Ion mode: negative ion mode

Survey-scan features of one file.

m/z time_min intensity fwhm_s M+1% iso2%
367.100 5.74 3.3e1 6 - -
180.901 5.74 6.1e0 8 - -
554.091 5.75 2.3e1 5 - -
577.157 5.75 2.1e1 7 - -
125.868 5.75 7.6e0 4 - -
367.106 5.76 3.3e1 5 - -
223.058 5.76 2.9e1 8 - -
779.289 5.76 1.5e1 4 - -
578.150 5.76 8.1e0 2 - -
764.332 5.76 5.1e0 4 - -
102.950 5.78 2.4e1 8 - -
190.924 5.78 4.1e0 6 - -
183.016 5.79 1.8e1 5 - -
179.103 5.79 1.1e1 6 - -
118.932 5.79 5.1e0 3 - -
162.979 5.80 1.4e1 7 - -
808.324 5.80 1.1e1 5 - -
118.992 5.81 1.0e1 6 - -
600.242 5.81 8.0e0 6 - -
199.101 5.81 4.1e0 4 - -
577.311 5.82 9.1e0 4 - -
146.939 5.83 8.1e0 6 - -
229.020 5.83 4.1e0 4 - -
218.863 5.84 8.1e0 4 - -
522.328 5.85 1.1e1 3 - -
572.242 5.85 5.1e0 5 - -
262.855 5.86 7.1e0 8 - -
677.112 5.87 1.5e1 2 - -
691.264 5.87 4.1e0 8 - -
144.914 5.88 8.6e0 4 - -
190.926 5.88 6.1e0 4 - -
123.902 5.89 7.1e0 3 - -
142.937 5.89 3.0e0 4 - -
183.012 5.90 2.0e1 8 - -
134.894 5.90 8.4e0 6 - -
134.984 5.90 7.1e0 4 - -
206.966 5.91 1.7e1 7 - -
162.975 5.91 1.3e1 3 - -
100.932 5.92 1.1e1 12 - -
537.120 5.92 3.0e0 4 - -
103.922 5.93 1.6e1 5 - -
429.788 5.93 4.1e0 6 - -
178.979 5.94 1.4e1 13 - -
617.264 5.94 1.2e1 3 - -
517.139 5.94 7.1e0 5 - -
765.376 5.95 6.1e0 5 - -
521.330 5.96 3.1e1 13 - -
102.948 5.96 2.4e1 12 - -
677.133 5.96 2.1e1 5 - -
117.928 5.96 1.2e1 7 - -
125.871 5.96 1.0e1 3 - -
127.871 5.96 7.6e0 5 - -
482.192 5.96 5.1e0 3 - -
571.250 5.97 1.2e1 2 - -
959.258 5.98 2.0e1 6 - -
787.261 5.98 8.1e0 4 - -
522.315 5.99 1.4e1 4 - -
593.035 5.99 1.2e1 7 - -
174.890 5.99 4.9e0 3 - -
543.165 6.00 7.1e0 5 - -
114.929 6.00 6.1e0 4 - -
480.099 6.00 2.2e1 5 27 -
523.337 6.00 1.7e1 9 - -
100.936 6.00 1.6e1 4 - -
576.028 6.00 1.5e1 4 - -
529.009 6.01 1.4e1 5 - -
545.008 6.01 7.1e0 3 - -
229.019 6.01 5.1e0 6 - -
765.384 6.02 8.1e0 4 - -
152.897 6.02 7.1e0 6 - -
118.993 6.02 7.1e0 4 - -
125.876 6.03 1.4e1 6 - -
103.919 6.03 1.4e1 10 - -
162.981 6.03 1.1e1 9 - -
691.086 6.03 7.1e0 8 - -
475.790 6.03 6.1e0 4 - -
634.266 6.04 1.3e1 5 - -
262.862 6.04 7.1e0 3 - -
206.973 6.05 2.0e1 7 - -
223.056 6.05 8.0e0 5 - -
102.947 6.06 2.5e1 18 - -
100.930 6.06 8.1e0 6 - -
487.113 6.08 2.4e1 4 - -
217.870 6.08 5.1e0 3 - -
448.064 6.09 1.8e1 4 - -
134.986 6.09 1.4e1 7 - -
150.913 6.09 3.0e0 3 - -
429.174 6.11 3.1e1 4 - -
160.843 6.11 8.1e0 3 - -
765.355 6.13 5.1e0 8 - -
145.929 6.16 1.5e1 6 - -
677.138 6.16 1.3e1 3 - -
561.313 6.16 7.5e0 6 - -
521.328 6.16 2.5e1 6 - -
134.987 6.17 1.4e1 3 - -
127.876 6.17 7.8e0 3 - -
181.123 6.17 6.1e0 3 - -
577.301 6.18 1.1e1 4 - -
521.319 6.19 2.1e1 6 - -
103.917 6.19 1.2e1 4 - -
162.981 6.19 9.1e0 5 - -
640.123 6.20 1.3e1 5 - -
103.921 6.20 1.0e1 4 - -
607.334 6.20 9.1e0 3 - -
691.081 6.21 1.1e1 5 - -
115.919 6.22 2.3e1 36 - -
183.014 6.22 1.4e1 4 - -
178.974 6.22 1.0e1 5 - -
100.950 6.22 7.1e0 4 - -
190.927 6.22 6.1e0 5 - -
837.315 6.22 4.1e0 7 - -
494.090 6.23 5.0e0 4 - -
125.874 6.24 1.7e1 8 - -
521.330 6.27 1.8e1 4 - -
134.894 6.27 9.4e0 7 - -
520.312 6.28 2.3e1 3 - -
100.931 6.28 1.5e1 11 - -
533.260 6.28 4.1e0 5 - -
561.321 6.29 1.3e1 7 - -
642.101 6.29 1.1e1 2 - -
101.943 6.29 9.1e0 4 - -
565.337 6.29 7.7e0 7 - -
737.069 6.29 5.1e0 5 - -
678.108 6.30 6.1e0 6 - -
125.928 6.30 4.1e0 4 - -
117.928 6.31 1.3e1 5 - -
660.258 6.31 8.1e0 3 - -
136.888 6.31 6.1e0 6 - -
145.929 6.32 8.1e0 6 - -
112.981 6.32 6.1e0 4 - -
218.871 6.33 1.2e1 4 - -
162.832 6.33 3.0e0 4 - -
173.870 6.34 7.1e0 3 - -
115.920 6.35 2.2e1 6 - -
677.106 6.35 1.0e1 4 - -
144.929 6.35 1.0e1 6 - -
179.105 6.36 3.3e1 5 - -
438.024 6.36 2.7e1 8 - -
223.095 6.36 2.3e1 2 - -
117.925 6.36 1.5e1 7 - -
509.926 6.36 5.1e0 4 - -
439.030 6.37 1.8e1 8 - -
134.893 6.37 9.3e0 10 - -
631.267 6.38 1.0e1 4 - -
127.873 6.39 1.4e1 6 - -
185.036 6.39 1.2e1 4 - -
393.014 6.39 8.1e0 6 - -
180.895 6.39 7.1e0 8 - -
115.002 6.39 6.1e0 6 - -
135.115 6.40 9.1e0 8 - -
125.923 6.40 8.9e0 3 - -
102.948 6.41 1.9e1 7 - -
707.277 6.41 5.1e0 2 - -
136.893 6.41 3.0e0 3 - -
101.938 6.42 6.2e0 3 - -
152.904 6.42 5.1e0 4 - -
657.064 6.42 4.1e0 4 - -
146.937 6.44 1.4e1 7 - -
112.985 6.44 8.1e0 6 - -
642.122 6.44 7.1e0 3 - -
129.870 6.45 4.1e0 5 - -
162.979 6.46 1.4e1 13 - -
117.928 6.47 1.4e1 5 - -
174.878 6.47 7.1e0 8 - -
142.937 6.47 3.0e0 4 - -
190.882 6.48 5.1e0 4 - -
605.346 6.49 1.4e1 8 - -
561.320 6.49 1.2e1 3 - -
118.993 6.49 8.1e0 4 - -
218.870 6.49 8.1e0 4 - -
178.977 6.50 1.6e1 3 - -
187.842 6.50 8.8e0 6 - -
761.278 6.50 4.1e0 4 - -
576.291 6.52 7.1e0 5 - -
103.921 6.53 1.7e1 11 - -
575.314 6.53 8.9e0 5 - -
102.946 6.55 2.6e1 12 - -
146.940 6.55 1.2e1 5 - -
114.940 6.55 7.1e0 4 - -
190.922 6.56 6.1e0 4 - -
199.848 6.56 3.0e0 5 - -
187.984 6.56 3.0e0 4 - -
115.920 6.59 2.4e1 31 - -
206.968 6.59 1.9e1 9 - -
127.868 6.59 1.1e1 14 - -
471.178 6.60 2.8e1 7 - -
603.328 6.60 1.5e1 3 - -
118.992 6.60 8.9e0 6 - -
133.009 6.60 5.1e0 7 - -
206.975 6.62 2.0e1 8 - -
471.190 6.64 2.7e1 8 - -
619.310 6.64 6.1e0 4 - -
270.868 6.64 6.1e0 7 - -
445.128 6.67 2.2e1 3 - -
146.936 6.67 1.2e1 10 - -
100.931 6.68 1.7e1 9 - -
141.866 6.68 6.1e0 6 - -
161.858 6.69 7.1e0 4 - -
162.982 6.70 1.3e1 12 - -
172.865 6.70 6.1e0 4 - -
188.864 6.70 4.1e0 5 - -
819.264 6.70 3.0e0 3 - -
118.988 6.71 8.9e0 6 - -
125.926 6.71 6.9e0 6 - -
218.866 6.71 1.1e1 5 - -
101.943 6.71 7.1e0 3 - -
173.873 6.72 1.1e1 7 - -
506.049 6.72 4.1e0 3 - -
190.930 6.75 6.1e0 4 - -
187.853 6.76 9.1e0 4 - -
563.324 6.76 6.1e0 5 - -
143.989 6.76 3.0e0 7 - -
127.870 6.76 1.6e1 8 - -
178.856 6.76 6.1e0 4 - -
183.015 6.77 1.7e1 3 - -
118.995 6.78 9.1e0 4 - -
543.306 6.81 5.1e0 3 - -
115.916 6.82 2.2e1 9 - -
134.892 6.82 1.2e1 8 - -
135.903 6.82 6.9e0 5 - -
144.920 6.83 1.0e1 5 - -
125.874 6.84 2.2e1 12 - -
117.925 6.84 1.3e1 8 - -
173.862 6.86 1.1e1 3 - -
178.972 6.86 9.4e0 6 - -
145.927 6.86 8.1e0 11 - -
162.889 6.86 3.0e0 4 - -
162.986 6.87 1.7e1 5 - -
603.329 6.87 1.2e1 3 - -
162.833 6.87 6.7e0 5 - -
170.833 6.88 6.1e0 6 - -
112.983 6.89 7.1e0 7 - -
173.872 6.90 1.1e1 5 - -
133.011 6.90 5.1e0 7 - -
206.973 6.91 1.9e1 5 - -
103.919 6.92 1.3e1 5 - -
160.843 6.93 7.1e0 6 - -
563.322 6.93 5.1e0 4 - -
162.835 6.95 6.1e0 3 - -
141.863 6.95 4.1e0 4 - -
425.121 6.96 3.0e0 7 - -
144.922 6.97 1.0e1 4 - -
128.876 6.97 4.1e0 5 - -
117.927 6.98 1.5e1 6 - -
262.853 6.99 7.1e0 5 - -
229.015 7.00 5.1e0 4 - -
123.906 7.02 5.9e0 3 - -
162.843 7.03 8.1e0 3 - -
151.914 7.03 4.1e0 5 - -
102.947 7.04 2.5e1 9 - -
183.018 7.04 1.8e1 5 - -
125.876 7.06 2.9e1 4 - -
217.862 7.06 1.0e1 10 - -
114.935 7.06 7.1e0 5 - -
100.931 7.07 1.6e1 13 - -
172.861 7.07 8.1e0 6 - -
218.864 7.08 9.2e0 7 - -
206.970 7.09 2.2e1 10 - -
190.927 7.09 8.1e0 4 - -
164.842 7.09 4.1e0 4 - -
146.938 7.10 1.9e1 6 - -
117.930 7.10 1.2e1 4 - -
125.873 7.12 1.9e1 3 - -
183.013 7.13 1.4e1 3 - -
145.927 7.13 1.3e1 11 - -
170.833 7.13 7.1e0 3 - -
677.131 7.13 4.1e0 3 - -
162.982 7.14 1.4e1 6 - -
159.867 7.14 5.1e0 4 - -
115.919 7.15 2.5e1 20 - -
162.839 7.15 6.1e0 4 - -
157.868 7.15 4.1e0 5 - -
603.308 7.15 4.1e0 6 - -
205.113 7.16 5.1e0 4 - -
117.926 7.17 2.6e1 11 - -
125.924 7.17 8.9e0 3 - -
112.983 7.17 6.1e0 9 - -
127.870 7.18 1.8e1 19 - -
100.928 7.20 1.8e1 9 - -
178.978 7.20 9.1e0 5 - -
146.941 7.20 1.5e1 3 - -
104.927 7.20 5.1e0 6 - -
126.878 7.20 4.1e0 3 - -
102.951 7.21 1.9e1 5 - -
118.993 7.21 6.1e0 7 - -
195.851 7.23 2.0e0 4 - -
123.900 7.24 8.2e0 4 - -
125.931 7.24 8.1e0 3 - -
134.983 7.25 1.2e1 10 - -
314.733 7.26 2.0e0 2 - -
217.861 7.26 1.0e1 5 - -
129.863 7.26 4.1e0 3 - -
103.918 7.27 1.7e1 18 - -
168.832 7.27 5.1e0 3 - -
836.509 7.27 2.0e0 4 - -
117.931 7.28 1.4e1 4 - -
190.872 7.28 6.2e0 7 - -
160.841 7.29 9.1e0 9 - -
207.835 7.29 6.1e0 4 - -
134.897 7.30 1.0e1 7 - -
134.990 7.31 1.4e1 4 - -
425.118 7.31 4.1e0 4 - -
130.884 7.31 2.0e0 5 - -
103.919 7.32 1.6e1 3 - -
127.865 7.33 1.6e1 5 - -
173.866 7.33 1.5e1 4 - -
476.111 7.33 1.3e1 2 - -
174.876 7.33 1.0e1 4 - -
101.934 7.33 7.1e0 4 - -
125.870 7.34 2.5e1 15 - -
162.979 7.34 1.3e1 9 - -
141.868 7.34 5.1e0 7 - -
100.932 7.35 2.0e1 10 - -
206.970 7.35 2.0e1 13 - -
291.174 7.35 9.3e0 4 - -
200.850 7.35 3.0e0 6 - -
115.921 7.36 2.7e1 6 - -
160.890 7.36 3.5e0 5 - -
143.988 7.36 3.0e0 5 - -
118.990 7.37 1.2e1 5 - -
134.889 7.37 1.0e1 3 - -
123.900 7.37 6.4e0 2 - -
118.930 7.37 6.2e0 3 - -
146.936 7.37 1.5e1 8 - -
117.923 7.37 1.4e1 5 - -
135.897 7.37 7.2e0 7 - -
170.866 7.37 3.0e0 7 - -
458.149 7.38 2.7e1 10 - -
145.928 7.38 1.1e1 4 - -
143.868 7.38 7.1e0 3 - -
165.898 7.38 5.1e0 5 - -
178.974 7.39 1.2e1 3 - -
137.009 7.41 3.4e1 7 - -
123.902 7.42 7.4e0 4 - -
128.925 7.42 5.1e0 4 - -
160.846 7.43 1.0e1 11 - -
173.865 7.44 1.1e1 5 - -
218.859 7.44 1.0e1 6 - -
174.872 7.44 7.5e0 2 - -
152.903 7.44 4.1e0 7 - -
125.874 7.45 2.4e1 8 - -
125.930 7.45 9.4e0 4 - -
229.018 7.45 8.1e0 5 - -
122.898 7.45 5.1e0 5 - -
145.925 7.46 9.1e0 6 - -
115.922 7.47 2.8e1 5 - -
160.837 7.47 1.0e1 4 - -
178.980 7.47 8.1e0 6 - -
118.993 7.47 5.8e0 4 - -
603.345 7.47 4.1e0 4 - -
135.894 7.48 6.1e0 5 - -
143.865 7.48 6.1e0 4 - -
548.080 7.49 9.1e0 3 - -
218.861 7.50 9.1e0 4 - -
577.042 7.50 7.1e0 4 - -
187.979 7.50 4.1e0 7 - -
217.854 7.52 1.3e1 3 - -
134.983 7.52 1.2e1 3 - -
144.919 7.52 8.6e0 5 - -
187.972 7.52 6.1e0 4 - -
118.928 7.53 6.1e0 4 - -
126.882 7.53 4.1e0 8 - -
168.834 7.53 6.1e0 5 - -
100.933 7.55 1.4e1 4 - -
162.979 7.55 1.2e1 9 - -
143.102 7.55 7.1e0 7 - -
151.920 7.55 5.1e0 5 - -
125.869 7.57 2.3e1 4 - -
174.946 7.57 4.1e0 6 - -
469.772 7.58 4.1e0 5 - -
125.876 7.59 2.1e1 3 - -
206.973 7.59 1.9e1 7 - -
707.285 7.59 6.1e0 5 - -
129.878 7.59 6.1e0 5 - -
126.882 7.59 4.1e0 8 - -
206.833 7.59 4.0e0 4 - -
134.895 7.59 1.3e1 12 - -
206.969 7.60 1.6e1 7 - -
127.864 7.60 1.5e1 5 - -
144.921 7.60 1.4e1 10 - -
122.892 7.60 6.1e0 3 - -
219.862 7.60 3.0e0 3 - -
117.925 7.62 1.5e1 4 - -
128.926 7.62 7.1e0 3 - -
100.930 7.63 2.0e1 18 - -
603.312 7.63 7.1e0 3 - -
168.842 7.64 6.1e0 5 - -
145.931 7.64 1.2e1 4 - -
135.906 7.64 9.1e0 4 - -
187.975 7.64 5.9e0 7 - -
162.838 7.65 1.4e1 6 - -
153.867 7.65 6.1e0 6 - -
117.930 7.66 1.8e1 2 - -
163.846 7.66 6.0e0 5 - -
143.986 7.66 5.1e0 6 - -
114.932 7.68 1.1e1 9 - -
101.941 7.68 5.1e0 6 - -
266.830 7.68 2.0e0 8 - -
125.926 7.69 1.1e1 14 - -
195.807 7.70 5.1e0 4 - -
